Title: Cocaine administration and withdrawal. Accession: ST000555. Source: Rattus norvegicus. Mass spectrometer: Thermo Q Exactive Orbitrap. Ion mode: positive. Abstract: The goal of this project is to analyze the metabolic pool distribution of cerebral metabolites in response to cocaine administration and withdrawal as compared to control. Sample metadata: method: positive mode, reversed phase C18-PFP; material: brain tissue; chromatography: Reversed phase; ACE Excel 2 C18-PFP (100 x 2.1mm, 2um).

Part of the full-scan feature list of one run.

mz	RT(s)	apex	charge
174.0	34	4.6e4	-
260.9	34	3.9e4	-
128.2	34	3.9e4	-
607.4	34	3.3e4	-
438.6	34	3.2e4	-
265.2	34	8.8e4	1
515.3	34	6.2e4	-
161.1	34	5.8e4	-
516.6	34	5.8e4	-
306.9	34	4.9e4	-
230.9	34	4.8e4	-
415.5	34	4.6e4	-
487.3	34	4.4e4	-
472.9	34	4.4e4	-
640.8	34	4.2e4	-
618.0	34	3.6e4	-
333.9	34	3.4e4	-
470.1	34	3.3e4	-
686.4	34	3.3e4	-
700.1	34	3.3e4	-
577.0	34	3.3e4	-
466.3	34	3.2e4	-
301.0	35	8.4e4	-
130.2	35	4.7e4	-
528.2	35	4.6e4	-
513.8	35	4.4e4	-
629.0	35	3.9e4	-
372.8	35	3.8e4	-
303.0	35	3.8e4	-
500.6	35	3.6e4	-
638.6	35	3.6e4	-
633.7	35	3.5e4	-
301.9	35	3.5e4	-
315.2	35	3.5e4	-
788.4	35	3.4e4	-
428.5	35	3.4e4	-
683.7	35	3.3e4	-
542.1	35	3.2e4	-
215.2	35	1.0e5	-
183.2	35	8.6e4	-
237.0	35	4.4e4	-
483.1	35	4.4e4	-
173.0	35	3.9e4	-
553.3	35	3.2e4	-
171.0	36	7.2e4	-
505.0	36	4.0e4	-
656.9	36	4.0e4	-
540.3	36	4.0e4	-
624.2	36	3.9e4	-
609.9	36	3.6e4	-
456.9	36	3.3e4	-
653.7	36	3.2e4	-
489.0	36	3.1e4	-
168.3	36	7.9e4	-
924.3	36	5.5e4	-
710.7	36	5.3e4	-
665.0	36	4.9e4	-
644.2	36	3.4e4	-
825.4	36	3.4e4	-
543.0	36	3.2e4	-
678.8	36	9.0e4	-
587.8	36	6.7e4	-
626.8	36	6.5e4	-
882.1	36	5.3e4	-
832.5	36	5.0e4	-
724.0	36	5.0e4	-
814.6	36	4.7e4	-
552.1	36	4.7e4	-
940.9	36	4.4e4	-
605.6	36	4.0e4	-
926.1	36	4.0e4	-
506.1	36	3.6e4	-
878.6	36	3.4e4	-
733.7	36	3.2e4	-
594.8	37	1.4e5	1
646.6	37	1.3e5	1
562.7	37	1.3e5	-
526.7	37	1.2e5	1
442.8	37	1.1e5	1
662.6	37	1.1e5	-
610.8	37	1.0e5	-
223.2	37	9.8e4	-
714.7	37	8.5e4	1
374.9	37	8.4e4	-
612.6	37	8.0e4	1
394.8	37	7.6e4	-
698.7	37	7.5e4	-
798.7	37	6.8e4	-
528.8	37	6.1e4	-
680.9	37	5.4e4	1
694.7	37	5.2e4	-
293.0	37	5.2e4	-
750.4	37	5.0e4	-
480.8	37	4.9e4	-
85.2	37	4.8e4	-
696.6	37	4.7e4	-
462.8	37	4.5e4	-
834.7	37	4.5e4	-
412.8	37	4.5e4	-
571.9	37	4.3e4	-
886.0	37	4.2e4	-
542.6	37	4.0e4	-
530.8	37	4.0e4	-
444.8	37	3.9e4	-
705.6	37	3.7e4	-
816.6	37	3.7e4	1
818.9	37	3.6e4	-
932.1	37	3.6e4	-
862.6	37	3.3e4	-
739.8	37	3.2e4	-
986.5	37	3.2e4	-
426.8	37	1.5e5	-
410.8	37	1.5e5	-
326.8	37	1.4e5	-
478.8	37	1.1e5	-
630.6	37	1.1e5	1
730.7	37	1.0e5	-
109.0	37	7.6e4	-
614.6	37	7.4e4	-
458.8	37	7.1e4	-
648.7	37	7.0e4	1
535.9	37	7.0e4	-
664.5	37	7.0e4	-
512.8	37	6.9e4	-
782.8	37	6.7e4	-
451.9	37	6.7e4	-
748.8	37	6.6e4	-
687.8	37	6.5e4	1
496.8	37	6.4e4	-
603.8	37	6.3e4	-
580.7	37	6.1e4	-
950.5	37	6.1e4	-
948.4	37	5.4e4	-
384.0	37	5.3e4	-
594.2	37	5.2e4	-
367.9	37	5.2e4	-
598.9	37	5.1e4	-
850.5	37	5.1e4	1
670.9	37	4.8e4	-
680.1	37	4.8e4	-
696.9	37	4.6e4	-
903.6	37	4.5e4	-
666.0	37	4.5e4	-
977.4	37	4.3e4	-
995.9	37	4.3e4	1
778.5	37	4.3e4	-
575.3	37	4.3e4	-
785.7	37	4.2e4	-
591.1	37	4.2e4	-
597.9	37	4.1e4	-
920.5	37	4.1e4	-
732.7	37	4.0e4	-
344.9	37	4.0e4	-
961.0	37	4.0e4	-
937.7	37	4.0e4	-
916.5	37	3.9e4	-
780.7	37	3.9e4	-
567.8	37	3.8e4	-
836.8	37	3.7e4	1
890.6	37	3.7e4	-
655.4	37	3.6e4	-
806.6	37	3.6e4	-
529.9	37	3.5e4	-
316.1	37	3.5e4	-
706.7	37	3.4e4	-
887.3	37	3.3e4	-
537.9	37	3.1e4	-
178.2	37	1.4e5	-
189.3	37	1.4e5	-
232.1	37	1.2e5	-
510.2	37	8.6e4	-
159.0	37	7.9e4	-
619.6	37	7.4e4	-
757.4	37	7.3e4	1
519.9	37	7.2e4	-
193.1	37	7.0e4	-
840.8	37	6.6e4	1
678.1	37	6.5e4	-
978.7	37	6.1e4	-
807.6	37	6.1e4	-
635.7	37	6.0e4	-
712.7	37	5.9e4	1
601.7	37	5.8e4	-
582.8	37	5.8e4	-
725.3	37	5.8e4	-
80.2	37	5.6e4	-
645.1	37	5.5e4	-
688.3	37	5.5e4	-
949.5	37	5.4e4	-
805.3	37	5.3e4	-
912.4	37	5.2e4	-
602.7	37	5.1e4	-
284.1	37	5.1e4	-
692.0	37	5.1e4	-
716.6	37	5.1e4	-
865.9	37	5.0e4	-
945.2	37	4.9e4	-
955.4	37	4.8e4	-
596.9	37	4.8e4	-
700.7	37	4.8e4	-
